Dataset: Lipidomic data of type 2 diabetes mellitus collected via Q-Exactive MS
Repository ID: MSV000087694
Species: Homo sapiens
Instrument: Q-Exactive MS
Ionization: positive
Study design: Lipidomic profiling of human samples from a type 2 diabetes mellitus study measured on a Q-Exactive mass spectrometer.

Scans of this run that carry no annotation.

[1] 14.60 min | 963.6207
mass/charge: 86.0970,124.9999,184.0732,185.0765,768.5894,769.5934
intensity: 15,9,100,6,18,13

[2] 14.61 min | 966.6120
mass/charge: 86.0970,124.9999,184.0732,185.0766,771.6035,772.5873
intensity: 16,9,100,7,6,19

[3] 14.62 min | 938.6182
mass/charge: 86.0969,124.9998,184.0731,744.5890,745.5912
intensity: 15,7,100,24,4

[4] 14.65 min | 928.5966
mass/charge: 86.0969,124.9998,184.0730,734.5681,735.5715
intensity: 15,8,100,23,4

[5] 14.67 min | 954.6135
mass/charge: 86.0969,124.9998,184.0731,760.5838,761.5870
intensity: 15,9,100,26,4

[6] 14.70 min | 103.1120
mass/charge: 53.0031,55.0186,58.0659,59.0500,60.0452,60.0533,61.0292,67.9900,84.0813
intensity: 64,5,7,11,14,11,100,6,5

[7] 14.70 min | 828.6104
mass/charge: 86.0969,124.9998,184.0731,828.6107
intensity: 19,10,100,10

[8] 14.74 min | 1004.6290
mass/charge: 86.0969,124.9997,184.0730,810.5992,811.6035
intensity: 17,10,100,31,6

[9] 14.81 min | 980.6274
mass/charge: 86.0969,124.9998,184.0731,786.5994,787.6025
intensity: 15,9,100,28,5

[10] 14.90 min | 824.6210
mass/charge: 86.0969,124.9998,184.0731,824.6183
intensity: 19,10,100,8

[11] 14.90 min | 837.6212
mass/charge: 86.0969,102.0553,124.9998,184.0731,185.0767,837.6160
intensity: 21,4,10,100,5,4

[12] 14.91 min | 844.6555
mass/charge: 86.0969,124.9998,184.0730,786.5993
intensity: 16,9,100,14

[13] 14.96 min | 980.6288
mass/charge: 86.0969,124.9998,184.0730,786.5992,787.6021
intensity: 17,10,100,28,5

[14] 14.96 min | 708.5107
mass/charge: 55.0300,57.0707,327.0772,383.1398,439.2025,440.2074,495.2652,496.2690,551.3278,552.3306,607.3905,608.3932,663.4526,664.4557,708.5108
intensity: 5,11,29,47,55,5,100,13,47,7,26,5,71,14,15

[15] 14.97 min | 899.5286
mass/charge: 116.9681,134.9784,184.0730,195.0358,237.0825
intensity: 91,7,4,100,84

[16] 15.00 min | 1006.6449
mass/charge: 86.0969,124.9998,184.0731,812.6154,813.6183
intensity: 16,10,100,28,5

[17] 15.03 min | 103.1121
mass/charge: 53.0030,53.9983,54.0110,55.0187,58.0659,59.0499,60.0452,60.0533,61.0292,67.9901,74.0971,84.0813,92.0220
intensity: 59,5,6,5,11,11,16,11,100,8,18,4,6

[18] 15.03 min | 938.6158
mass/charge: 86.0970,116.9681,124.9998,184.0732,195.0360,744.5891
intensity: 15,4,8,100,4,25

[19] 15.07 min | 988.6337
mass/charge: 86.0969,124.9998,184.0731,794.6044,795.6068
intensity: 18,11,100,28,5

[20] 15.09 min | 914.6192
mass/charge: 86.0969,124.9999,184.0731,720.5886
intensity: 15,8,100,21

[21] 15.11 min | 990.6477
mass/charge: 86.0969,124.9998,184.0730,796.6201,797.6241
intensity: 17,10,100,26,5

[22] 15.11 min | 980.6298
mass/charge: 86.0970,124.9999,184.0732,786.5989,787.6000
intensity: 17,8,100,32,5

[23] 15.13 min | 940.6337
mass/charge: 86.0969,124.9998,184.0731,746.6049
intensity: 14,8,100,23

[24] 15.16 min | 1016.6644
mass/charge: 86.0969,124.9998,184.0732,822.6350,823.6404
intensity: 18,10,100,28,6

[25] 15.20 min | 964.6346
mass/charge: 86.0969,124.9998,184.0731,770.6046,771.6094
intensity: 16,9,100,28,5

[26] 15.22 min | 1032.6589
mass/charge: 86.0969,124.9998,184.0731,838.6306,839.6345
intensity: 16,11,100,30,6

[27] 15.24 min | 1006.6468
mass/charge: 86.0969,124.9999,184.0731,812.6149
intensity: 17,9,100,31

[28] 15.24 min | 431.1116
mass/charge: 116.9681,134.9786,165.0909,195.0359,237.0827
intensity: 100,7,7,87,62

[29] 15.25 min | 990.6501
mass/charge: 86.0970,124.9999,184.0732,796.6205,797.6258
intensity: 16,10,100,25,5

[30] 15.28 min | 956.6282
mass/charge: 86.0969,124.9997,184.0730,762.5987,763.6023
intensity: 15,8,100,26,4

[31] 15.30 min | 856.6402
mass/charge: 86.0969,124.9998,184.0731,856.6409
intensity: 16,10,100,11

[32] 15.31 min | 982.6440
mass/charge: 86.0969,124.9998,184.0730,788.6151,789.6180
intensity: 15,9,100,28,6

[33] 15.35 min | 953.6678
mass/charge: 86.0969,124.9998,184.0731,759.6368
intensity: 15,8,100,13

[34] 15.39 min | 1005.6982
mass/charge: 86.0969,124.9998,184.0730,811.6679
intensity: 15,9,100,16

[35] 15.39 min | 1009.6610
mass/charge: 86.0969,124.9998,184.0731,185.0766,814.6301,815.6328
intensity: 17,11,100,7,19,16

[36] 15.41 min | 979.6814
mass/charge: 86.0969,124.9998,184.0730,785.6520
intensity: 15,9,100,15

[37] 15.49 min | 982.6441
mass/charge: 86.0969,124.9997,184.0731,185.0765,788.6143
intensity: 15,8,100,7,20

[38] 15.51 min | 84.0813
mass/charge: 51.0723,53.0030,55.0550,59.9428,84.0813
intensity: 5,15,100,5,34

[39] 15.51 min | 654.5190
mass/charge: 242.2472,280.2633,298.2735,316.2847,320.2556,356.2306,596.5624,618.5424,619.5452,654.5189
intensity: 4,7,6,3,12,3,3,54,8,100

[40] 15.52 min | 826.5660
mass/charge: 86.0969,116.9681,124.9998,184.0731,185.0766,195.0359,632.5374
intensity: 19,48,11,100,14,61,12

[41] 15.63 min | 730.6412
mass/charge: 184.0730,536.6119,537.6141
intensity: 14,100,15

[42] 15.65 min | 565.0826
mass/charge: 89.0601,116.9681,118.9837,195.0359,268.9492,282.2790,310.9963,329.0069,371.0538
intensity: 5,64,4,100,7,5,6,8,65

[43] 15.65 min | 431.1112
mass/charge: 116.9681,134.9783,195.0358,237.0825
intensity: 100,9,96,74

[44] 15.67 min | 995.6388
mass/charge: 86.0969,116.9681,124.9998,128.0706,184.0730,185.0768,195.0358,800.6683,801.6730
intensity: 15,70,9,5,100,13,95,14,7

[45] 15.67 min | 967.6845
mass/charge: 86.0969,124.9998,184.0730,773.6498,774.6486
intensity: 14,9,100,15,4

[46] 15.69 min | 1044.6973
mass/charge: 86.0969,124.9998,184.0731,850.6669,851.6713
intensity: 18,11,100,31,6

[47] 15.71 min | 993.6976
mass/charge: 86.0969,124.9998,184.0730,799.6669
intensity: 14,9,100,16

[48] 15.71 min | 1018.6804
mass/charge: 86.0969,124.9998,184.0731,824.6519,825.6559
intensity: 15,9,100,29,6

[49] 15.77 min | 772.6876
mass/charge: 86.0969,116.9681,184.0731,195.0358,237.0825,284.3305,536.6121,537.6157
intensity: 8,13,48,15,12,6,100,16

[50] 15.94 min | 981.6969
mass/charge: 86.0969,124.9998,184.0731,787.6678
intensity: 15,9,100,16

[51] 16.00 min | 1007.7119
mass/charge: 86.0969,124.9998,184.0731,813.6830
intensity: 15,9,100,18
